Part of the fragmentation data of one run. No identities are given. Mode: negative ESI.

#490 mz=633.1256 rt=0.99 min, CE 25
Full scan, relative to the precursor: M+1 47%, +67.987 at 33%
161.044=100 383.117=98 467.078=37
128.958=25 179.054=22 101.023=22
221.064=19 341.106=19 143.033=15
425.128=14 305.027=12 97.028=11
386.777=7 179.852=7 560.011=7
167.109=6 140.953=6

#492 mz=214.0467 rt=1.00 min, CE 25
214.047=100 140.010=43 152.994=15
78.957=9 197.116=2 153.127=1
146.044=1 171.004=1 88.038=1

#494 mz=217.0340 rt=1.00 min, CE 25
217.030=100 89.023=80 173.091=36
179.054=29 101.023=29 113.023=28
119.033=22 181.069=10 199.070=10
143.033=10 173.076=7

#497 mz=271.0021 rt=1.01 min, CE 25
124.005=100 89.023=12 271.002=7
91.027=4

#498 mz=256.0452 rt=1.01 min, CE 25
256.043=100 124.005=45 119.033=41
196.023=38 168.028=32 101.023=24
100.039=11 89.022=9 152.032=6
220.079=5 166.015=5 124.038=5
154.012=3 142.049=3 110.022=3
140.033=2 180.063=2 128.032=2
83.011=2 172.093=2 96.991=2
163.108=1

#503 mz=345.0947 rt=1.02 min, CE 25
124.005=100 165.074=7 181.964=5
164.070=5 227.006=4 79.956=3

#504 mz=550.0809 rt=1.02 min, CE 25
124.005=100 161.044=58 162.047=29
101.023=28 384.119=25 179.054=23
207.966=17 221.065=12 97.028=11
143.033=9 89.023=9 180.057=8
426.127=8 383.118=8 230.088=8
102.026=7 119.033=6 233.290=6
317.348=6 342.106=6

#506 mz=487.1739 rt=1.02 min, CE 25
145.060=100 161.044=23 267.071=16
101.022=11 221.065=10 179.054=9
127.049=7 89.023=6 143.033=6
181.963=6 124.005=5 335.057=4
113.023=3 119.033=3 97.028=2
467.187=2 153.958=2 183.200=2

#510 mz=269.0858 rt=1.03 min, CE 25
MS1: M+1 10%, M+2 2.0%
89.023=100 119.033=3

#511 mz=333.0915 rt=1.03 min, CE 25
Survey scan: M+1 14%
89.023=100 243.060=30 200.054=6
110.023=3 111.018=2

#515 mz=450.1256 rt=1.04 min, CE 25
108.011=100 161.044=33 124.005=31
221.065=16 101.023=15 179.054=14
89.022=10 113.023=6 143.033=6
97.028=4 286.977=4 119.033=3
229.862=3 263.075=3 110.931=3
349.953=2

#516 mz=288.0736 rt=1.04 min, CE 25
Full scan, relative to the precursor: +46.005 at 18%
108.011=100 124.005=14 125.010=11
89.023=2

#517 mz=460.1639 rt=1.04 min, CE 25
118.049=100 161.043=30 124.005=28
179.055=15 101.023=13 221.064=13
207.967=9 89.023=7 143.034=6
263.075=5 140.849=4 97.028=3
163.072=3

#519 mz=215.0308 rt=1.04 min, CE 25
89.023=100

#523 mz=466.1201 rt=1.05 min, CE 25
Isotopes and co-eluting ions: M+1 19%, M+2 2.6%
124.006=100 79.956=3

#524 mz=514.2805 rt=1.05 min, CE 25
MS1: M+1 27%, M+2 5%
514.280=100 128.566=1

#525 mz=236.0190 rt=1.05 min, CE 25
124.006=100 236.019=5 89.023=4

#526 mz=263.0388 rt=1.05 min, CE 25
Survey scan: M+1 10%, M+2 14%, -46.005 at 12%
89.023=100 142.997=31 151.024=28
173.007=19 101.023=19 112.986=17
119.033=12 113.023=11 99.007=7
147.066=5 85.028=4 135.030=3
233.085=3 111.007=2

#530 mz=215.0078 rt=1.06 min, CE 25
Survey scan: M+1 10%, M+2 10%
215.008=100 89.022=1 103.038=1

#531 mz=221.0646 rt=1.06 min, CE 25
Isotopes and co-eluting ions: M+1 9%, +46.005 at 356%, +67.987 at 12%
101.023=100 221.064=99 85.028=31
113.023=30 131.033=20 87.007=12
83.012=11 99.007=11 89.023=9
161.044=6 95.012=5 159.028=4
129.017=3 75.007=3 111.007=2
148.989=2

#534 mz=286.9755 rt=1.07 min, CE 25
124.006=100 218.980=4 203.081=3

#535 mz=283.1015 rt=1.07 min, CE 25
151.024=100 103.038=44 89.023=3
265.178=3 112.984=3

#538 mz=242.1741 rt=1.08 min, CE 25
242.174=100 168.041=21 225.148=15
152.994=7 89.023=7 78.957=6
130.049=6 181.157=5 174.021=2
88.039=2 109.039=2 224.163=2
171.005=2 130.060=1 130.031=1
182.006=1 130.085=1 172.028=1
77.896=1

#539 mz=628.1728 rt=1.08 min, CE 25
124.006=100 79.956=4 207.967=2

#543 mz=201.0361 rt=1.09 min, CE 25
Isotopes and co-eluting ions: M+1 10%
89.023=100 201.036=11

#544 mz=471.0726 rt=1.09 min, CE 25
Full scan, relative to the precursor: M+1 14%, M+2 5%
128.958=100 161.044=39 221.065=25
305.026=22 179.054=16 101.023=11
255.230=8 341.105=7 267.071=6
97.064=6 89.023=6 110.919=5
143.033=5 468.025=4 100.958=3

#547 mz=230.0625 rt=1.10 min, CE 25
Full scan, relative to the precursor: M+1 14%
118.049=100 89.023=32 230.063=22
186.035=5

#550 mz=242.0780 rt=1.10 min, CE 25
242.078=100 168.041=32 225.147=24
152.994=11 78.957=9 89.023=8
181.158=8 130.049=7 174.021=3
171.004=3 88.039=3 130.060=2
130.032=2 130.086=2 182.009=1
109.039=1 224.164=1 144.889=1
153.129=1 131.081=1 126.138=1

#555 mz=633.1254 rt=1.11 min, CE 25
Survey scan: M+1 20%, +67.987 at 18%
383.117=100 161.044=84 128.958=34
467.081=28 179.054=25 101.023=25
227.214=21 341.106=17 221.064=12
89.022=11 143.033=11 305.027=8
114.877=8 562.379=7 227.240=5

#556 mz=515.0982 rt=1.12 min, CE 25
89.023=100 172.984=48 110.935=10
168.039=9 199.060=9 221.035=8

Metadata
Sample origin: Mus musculus
Mass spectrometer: Thermo Q Exactive Plus Orbitrap
Treatment: high-fat diet
Time: 16 weeks
Genotype: wild type
Material: liver
Method: negative mode, reversed phase C18
This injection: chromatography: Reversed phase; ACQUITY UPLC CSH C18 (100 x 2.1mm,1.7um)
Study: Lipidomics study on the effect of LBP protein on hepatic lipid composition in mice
